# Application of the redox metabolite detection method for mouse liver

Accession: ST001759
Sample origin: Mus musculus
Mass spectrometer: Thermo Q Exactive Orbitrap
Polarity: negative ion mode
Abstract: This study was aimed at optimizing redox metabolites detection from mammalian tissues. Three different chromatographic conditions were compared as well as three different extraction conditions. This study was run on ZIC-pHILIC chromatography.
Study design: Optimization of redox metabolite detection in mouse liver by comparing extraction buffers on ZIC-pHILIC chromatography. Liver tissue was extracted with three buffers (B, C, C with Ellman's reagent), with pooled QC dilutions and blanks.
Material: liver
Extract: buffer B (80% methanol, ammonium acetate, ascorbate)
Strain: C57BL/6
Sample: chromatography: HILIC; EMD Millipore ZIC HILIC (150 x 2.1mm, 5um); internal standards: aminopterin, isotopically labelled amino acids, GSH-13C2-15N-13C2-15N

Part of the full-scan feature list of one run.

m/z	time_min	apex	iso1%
432.130	9.27	4.5e4	-
241.145	9.27	4.3e4	-
808.175	9.27	4.1e4	-
152.035	9.27	3.8e4	-
342.048	9.27	3.3e4	-
558.065	9.27	3.3e4	-
250.039	9.27	3.1e4	-
273.008	9.27	3.1e4	-
93.018	9.27	3.0e4	-
288.109	9.27	3.0e4	-
297.973	9.27	2.6e4	-
536.999	9.27	2.6e4	-
291.160	9.27	2.6e4	-
262.153	9.27	2.4e4	-
257.240	9.27	2.3e4	-
418.001	9.29	5.4e4	-
408.045	9.29	2.6e4	-
399.095	9.29	1.2e5	15
73.570	9.29	9.5e4	-
187.109	9.29	8.0e4	-
684.088	9.29	7.1e4	-
73.568	9.29	7.1e4	-
123.902	9.29	5.6e4	-
155.108	9.29	5.3e4	-
562.037	9.29	4.5e4	-
398.099	9.29	3.9e4	-
137.967	9.29	3.6e4	-
317.136	9.29	3.3e4	-
332.110	9.29	2.9e4	-
662.604	9.29	2.7e4	-
542.058	9.31	9.3e4	8
809.103	9.32	1.0e5	-
113.036	9.32	7.6e4	-
203.020	9.32	6.4e4	-
299.100	9.32	5.8e4	-
934.117	9.32	5.0e4	-
122.033	9.32	4.8e4	-
411.076	9.32	4.6e4	-
199.098	9.32	3.7e4	-
223.134	9.32	3.6e4	-
665.112	9.32	3.2e4	-
140.035	9.32	2.7e4	-
439.056	9.32	2.7e4	-
121.041	9.34	1.8e5	-
153.036	9.34	6.5e4	-
188.047	9.34	5.7e4	-
313.113	9.34	4.6e4	-
96.009	9.34	3.5e4	-
214.049	9.34	3.5e4	-
314.040	9.34	3.4e4	-
142.051	9.34	2.9e4	-
161.057	9.34	2.6e4	-
280.236	9.34	2.4e4	-
299.025	9.36	9.1e4	-
578.089	9.36	6.4e4	-
333.060	9.36	4.2e4	-
200.056	9.37	1.1e5	-
166.054	9.37	8.8e4	-
449.109	9.37	8.1e4	-
265.083	9.37	6.5e4	-
433.057	9.37	6.3e4	-
325.078	9.37	4.0e4	-
356.060	9.37	3.9e4	-
204.051	9.37	3.9e4	-
74.024	9.37	3.8e4	-
231.062	9.37	3.7e4	-
251.051	9.37	3.4e4	-
298.028	9.37	2.8e4	-
600.071	9.37	2.7e4	-
207.036	9.37	2.7e4	-
376.102	9.37	2.4e4	-
475.055	9.39	5.4e4	-
377.002	9.39	5.0e4	-
337.078	9.39	1.3e5	18
232.925	9.39	7.0e4	-
261.073	9.39	5.0e4	-
160.062	9.39	4.4e4	-
167.021	9.39	3.6e4	-
469.038	9.39	3.5e4	-
493.089	9.39	3.2e4	-
182.010	9.39	3.0e4	-
243.062	9.39	2.6e4	-
335.065	9.39	2.4e4	-
969.193	9.42	1.7e5	30
325.097	9.42	7.9e4	-
760.162	9.42	6.1e4	-
93.019	9.42	2.8e4	-
225.186	9.42	2.7e4	-
96.985	9.42	2.6e4	-
125.097	9.42	2.2e4	-
96.977	9.44	1.1e5	-
173.082	9.44	3.7e4	-
239.140	9.44	3.4e4	-
306.032	9.44	3.2e4	-
306.142	9.44	2.9e4	-
675.125	9.44	2.6e4	-
299.044	9.44	2.4e4	-
143.071	9.47	8.4e4	-
394.966	9.47	7.3e4	-
199.025	9.47	4.8e4	-
